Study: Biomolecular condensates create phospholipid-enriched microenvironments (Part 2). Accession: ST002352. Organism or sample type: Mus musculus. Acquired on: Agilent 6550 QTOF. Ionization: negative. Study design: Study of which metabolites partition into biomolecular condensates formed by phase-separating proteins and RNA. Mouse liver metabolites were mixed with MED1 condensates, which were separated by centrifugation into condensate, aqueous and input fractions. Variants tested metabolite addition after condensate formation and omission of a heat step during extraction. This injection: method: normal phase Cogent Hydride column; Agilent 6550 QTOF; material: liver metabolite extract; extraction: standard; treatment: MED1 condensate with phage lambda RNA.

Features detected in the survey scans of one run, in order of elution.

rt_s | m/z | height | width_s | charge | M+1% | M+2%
611 | 234.922 | 2.7e4 | 6 | - | - | -
611 | 252.915 | 2.7e4 | 4 | - | - | -
611 | 161.021 | 2.5e4 | 6 | - | - | -
611 | 154.949 | 2.0e4 | 4 | - | - | -
612 | 171.500 | 4.1e4 | 4 | - | - | -
613 | 176.942 | 4.5e4 | 5 | - | - | -
613 | 418.965 | 3.3e4 | 5 | - | - | -
617 | 639.094 | 4.1e4 | 6 | - | - | -
628 | 203.104 | 3.3e4 | 12 | - | - | -
634 | 540.054 | 4.9e4 | 7 | - | - | -
634 | 191.020 | 3.6e4 | 11 | - | - | -
635 | 428.705 | 3.8e4 | 4 | - | - | -
636 | 352.052 | 3.3e4 | 9 | - | - | -
636 | 100.934 | 2.9e4 | 5 | - | - | -
637 | 130.944 | 4.4e4 | 11 | - | - | -
637 | 60.017 | 3.0e4 | 7 | - | - | -
638 | 123.044 | 4.7e4 | 34 | - | - | -
638 | 335.047 | 3.5e4 | 8 | - | - | -
638 | 306.102 | 2.8e4 | 5 | - | - | -
639 | 238.094 | 4.0e4 | 4 | - | - | -
640 | 814.447 | 3.8e4 | 5 | - | - | -
641 | 405.713 | 4.0e4 | 4 | - | - | -
641 | 1106.537 | 3.5e4 | 4 | - | - | -
648 | 554.347 | 3.4e4 | 5 | - | - | -
649 | 786.416 | 4.9e4 | 7 | - | - | -
653 | 622.125 | 4.0e4 | 11 | - | - | -
653 | 915.217 | 3.3e4 | 6 | - | - | -
658 | 238.892 | 3.3e4 | 26 | - | - | -
661 | 203.104 | 4.3e4 | 45 | - | - | -
662 | 290.232 | 3.0e4 | 6 | - | - | -
664 | 145.541 | 3.9e4 | 8 | - | - | -
664 | 159.114 | 3.4e4 | 17 | - | - | -
668 | 238.892 | 4.0e4 | 10 | - | - | -
671 | 581.124 | 3.1e4 | 4 | - | - | -
680 | 289.492 | 4.4e4 | 8 | - | - | -
682 | 389.052 | 4.8e4 | 25 | - | - | -
683 | 262.069 | 4.0e4 | 26 | - | - | -
683 | 335.047 | 3.0e4 | 10 | - | - | -
685 | 145.540 | 3.0e4 | 17 | - | - | -
686 | 259.022 | 4.5e4 | 7 | - | - | -
686 | 141.067 | 3.5e4 | 5 | - | - | -
687 | 100.934 | 2.6e4 | 4 | - | - | -
688 | 130.944 | 3.8e4 | 29 | - | - | -
697 | 335.047 | 2.6e4 | 4 | - | - | -
698 | 426.022 | 4.8e4 | 10 | - | - | -
699 | 214.049 | 4.7e4 | 8 | - | - | -
700 | 158.994 | 3.8e4 | 25 | - | - | -
700 | 301.908 | 3.3e4 | 8 | - | - | -
701 | 317.923 | 3.6e4 | 8 | - | - | -
702 | 175.073 | 4.6e4 | 5 | - | - | -
702 | 191.020 | 4.3e4 | 16 | - | - | -
702 | 99.972 | 2.2e4 | 16 | - | - | -
703 | 182.938 | 4.6e4 | 28 | - | - | -
703 | 292.942 | 3.3e4 | 8 | - | - | -
703 | 141.017 | 3.0e4 | 7 | - | - | -
704 | 192.962 | 3.5e4 | 26 | - | - | -
705 | 224.948 | 2.4e4 | 25 | - | - | -
706 | 156.944 | 2.1e4 | 12 | - | - | -
708 | 442.810 | 3.3e4 | 15 | - | - | -
708 | 406.842 | 2.4e4 | 6 | - | - | -
708 | 263.910 | 2.1e4 | 12 | - | - | -
709 | 102.975 | 3.2e4 | 15 | - | - | -
709 | 404.847 | 2.6e4 | 12 | - | - | -
710 | 564.795 | 4.4e4 | 19 | 1 | 46 | 59
710 | 562.799 | 2.9e4 | 19 | - | - | -
710 | 323.876 | 1.9e4 | 11 | - | - | -
710 | 522.783 | 1.9e4 | 9 | - | - | -
711 | 424.855 | 3.0e4 | 17 | - | - | -
711 | 422.860 | 2.0e4 | 14 | - | - | -
711 | 563.798 | 1.9e4 | 10 | - | - | -
711 | 724.740 | 1.7e4 | 8 | - | - | -
711 | 160.935 | 1.6e4 | 7 | - | - | -
712 | 321.881 | 4.1e4 | 19 | - | - | -
712 | 380.848 | 4.0e4 | 21 | - | - | -
712 | 298.879 | 2.6e4 | 18 | - | - | -
712 | 440.814 | 2.0e4 | 14 | - | - | -
712 | 592.965 | 1.5e4 | 9 | - | - | -
713 | 346.878 | 1.7e4 | 14 | - | - | -
714 | 300.875 | 4.7e4 | 20 | - | - | -
714 | 241.908 | 2.7e4 | 23 | - | - | -
714 | 426.851 | 2.2e4 | 11 | - | - | -
714 | 366.884 | 1.7e4 | 8 | - | - | -
714 | 518.791 | 1.4e4 | 9 | - | - | -
715 | 260.914 | 4.1e4 | 23 | - | - | -
715 | 378.852 | 3.7e4 | 27 | - | - | -
717 | 913.211 | 3.8e4 | 64 | - | - | -
717 | 624.762 | 1.8e4 | 13 | - | - | -
717 | 640.776 | 1.6e4 | 7 | - | - | -
717 | 644.768 | 1.5e4 | 7 | - | - | -
718 | 286.911 | 4.5e4 | 30 | - | - | -
718 | 376.856 | 3.0e4 | 25 | - | - | -
718 | 642.772 | 1.9e4 | 14 | - | - | -
718 | 622.766 | 1.9e4 | 14 | - | - | -
718 | 572.960 | 1.3e4 | 10 | - | - | -
720 | 482.826 | 4.2e4 | 27 | 1 | 37 | 54
720 | 481.830 | 1.9e4 | 12 | - | - | -
721 | 285.915 | 2.2e4 | 23 | - | - | -
722 | 344.882 | 2.8e4 | 27 | - | - | -
724 | 480.831 | 3.4e4 | 25 | - | - | -
724 | 282.919 | 3.1e4 | 35 | - | - | -
724 | 119.035 | 1.6e4 | 15 | - | - | -
725 | 283.918 | 2.2e4 | 21 | - | - | -
728 | 342.886 | 4.0e4 | 33 | - | - | -
732 | 144.976 | 3.7e4 | 68 | - | - | -
735 | 417.069 | 2.0e4 | 6 | - | - | -
736 | 389.053 | 4.1e4 | 41 | - | - | -
739 | 162.984 | 2.3e4 | 37 | - | - | -
740 | 415.063 | 3.5e4 | 71 | - | - | -
744 | 142.980 | 2.9e4 | 64 | - | - | -
754 | 169.017 | 2.4e4 | 60 | - | - | -
759 | 130.944 | 3.0e4 | 84 | - | - | -
765 | 203.946 | 4.8e4 | 96 | - | - | -
765 | 200.951 | 4.5e4 | 111 | - | - | -
788 | 370.063 | 3.1e4 | 92 | - | - | -
804 | 289.484 | 3.2e4 | 13 | - | - | -
819 | 352.053 | 4.1e4 | 167 | - | - | -
825 | 123.044 | 2.8e4 | 6 | - | - | -
841 | 342.998 | 2.9e4 | 9 | - | - | -
845 | 370.063 | 2.7e4 | 4 | - | - | -
850 | 288.951 | 2.4e4 | 5 | - | - | -
867 | 123.044 | 3.0e4 | 46 | - | - | -
876 | 194.906 | 3.5e4 | 276 | - | - | -
880 | 96.976 | 2.6e4 | 14 | - | - | -
881 | 340.001 | 4.6e4 | 368 | - | - | -
888 | 123.044 | 2.7e4 | 45 | - | - | -
913 | 203.104 | 2.4e4 | 8 | - | - | -
916 | 289.478 | 3.5e4 | 7 | - | - | -
919 | 316.117 | 3.6e4 | 5 | - | - | -
947 | 123.044 | 3.0e4 | 44 | - | - | -
964 | 288.951 | 3.1e4 | 191 | - | - | -
985 | 595.019 | 3.2e4 | 121 | - | - | -
988 | 123.044 | 2.6e4 | 21 | - | - | -
1013 | 607.132 | 4.3e4 | 342 | - | - | -
1020 | 289.604 | 2.8e4 | 11 | - | - | -
1028 | 595.019 | 2.6e4 | 26 | - | - | -
1060 | 347.002 | 3.0e4 | 30 | - | - | -
1069 | 289.429 | 3.2e4 | 4 | - | - | -
1089 | 335.902 | 2.5e4 | 12 | - | - | -
1101 | 588.854 | 2.6e4 | 21 | - | - | -
1111 | 123.013 | 2.8e4 | 9 | - | - | -
1122 | 212.971 | 2.4e4 | 7 | - | - | -
1128 | 289.545 | 2.6e4 | 6 | - | - | -
1137 | 357.029 | 2.9e4 | 59 | - | - | -
1143 | 142.020 | 3.0e4 | 24 | - | - | -
1144 | 123.013 | 3.1e4 | 401 | - | - | -
1148 | 76.970 | 3.7e4 | 480 | - | - | -
1150 | 123.044 | 4.8e4 | 263 | - | - | -
1154 | 289.433 | 3.4e4 | 9 | - | - | -
1154 | 194.906 | 2.4e4 | 11 | - | - | -
1157 | 145.540 | 3.2e4 | 83 | - | - | -
1160 | 173.958 | 2.7e4 | 14 | - | - | -
1178 | 198.955 | 2.6e4 | 9 | - | - | -
1196 | 173.958 | 2.7e4 | 53 | - | - | -
1215 | 292.946 | 2.8e4 | 8 | - | - | -
1232 | 145.540 | 2.7e4 | 19 | - | - | -
1239 | 156.003 | 2.5e4 | 8 | - | - | -
1249 | 473.035 | 4.1e4 | 180 | - | - | -
1253 | 491.045 | 3.2e4 | 155 | - | - | -
1253 | 145.540 | 2.7e4 | 22 | - | - | -
1260 | 156.003 | 2.3e4 | 5 | - | - | -
1274 | 301.932 | 2.3e4 | 8 | - | - | -
1277 | 289.282 | 4.5e4 | 30 | - | - | -
1322 | 194.906 | 2.7e4 | 114 | - | - | -
1366 | 605.348 | 1.4e4 | 68 | - | - | -
1366 | 428.382 | 1.3e4 | 64 | - | - | -
1367 | 376.910 | 2.6e4 | 117 | - | - | -
1367 | 278.929 | 2.3e4 | 104 | - | - | -
1367 | 576.873 | 2.0e4 | 88 | - | - | -
1368 | 274.935 | 4.6e4 | 192 | - | - | -
1368 | 559.865 | 1.5e4 | 81 | - | - | -
1369 | 545.848 | 3.4e4 | 115 | - | - | -
1369 | 383.904 | 2.4e4 | 103 | - | - | -
1369 | 392.929 | 1.8e4 | 96 | - | - | -
1369 | 553.864 | 1.7e4 | 66 | 2 | 66 | -
1369 | 479.370 | 1.7e4 | 64 | - | - | -
1370 | 648.823 | 3.5e4 | 122 | - | - | -
1370 | 318.889 | 2.2e4 | 97 | - | - | -
1370 | 277.932 | 1.9e4 | 97 | - | - | -
1370 | 797.803 | 1.9e4 | 85 | - | - | -
1370 | 61.017 | 1.5e4 | 98 | - | - | -
1370 | 465.873 | 1.5e4 | 80 | - | - | -
1370 | 544.356 | 1.3e4 | 57 | - | - | -
1371 | 543.851 | 4.9e4 | 141 | - | - | -
1371 | 396.867 | 4.6e4 | 148 | - | - | -
1371 | 706.843 | 2.2e4 | 101 | - | - | -
1371 | 501.880 | 1.7e4 | 77 | - | - | -
1371 | 287.955 | 1.6e4 | 98 | - | - | -
1371 | 680.846 | 1.5e4 | 74 | - | - | -
1371 | 492.869 | 1.4e4 | 69 | - | - | -
1371 | 663.839 | 1.3e4 | 66 | - | - | -
1371 | 646.830 | 1.3e4 | 65 | - | - | -
1371 | 480.369 | 1.2e4 | 53 | - | - | -
1371 | 470.866 | 1.1e4 | 33 | - | - | -
1371 | 615.886 | 1.1e4 | 69 | - | - | -
1371 | 405.381 | 1.0e4 | 32 | - | - | -
1371 | 711.835 | 8.5e3 | 35 | - | - | -
1372 | 442.872 | 4.4e4 | 144 | - | - | -
1372 | 500.889 | 3.2e4 | 116 | - | - | -
1372 | 647.826 | 2.9e4 | 94 | - | - | -
1372 | 405.904 | 2.7e4 | 140 | - | - | -
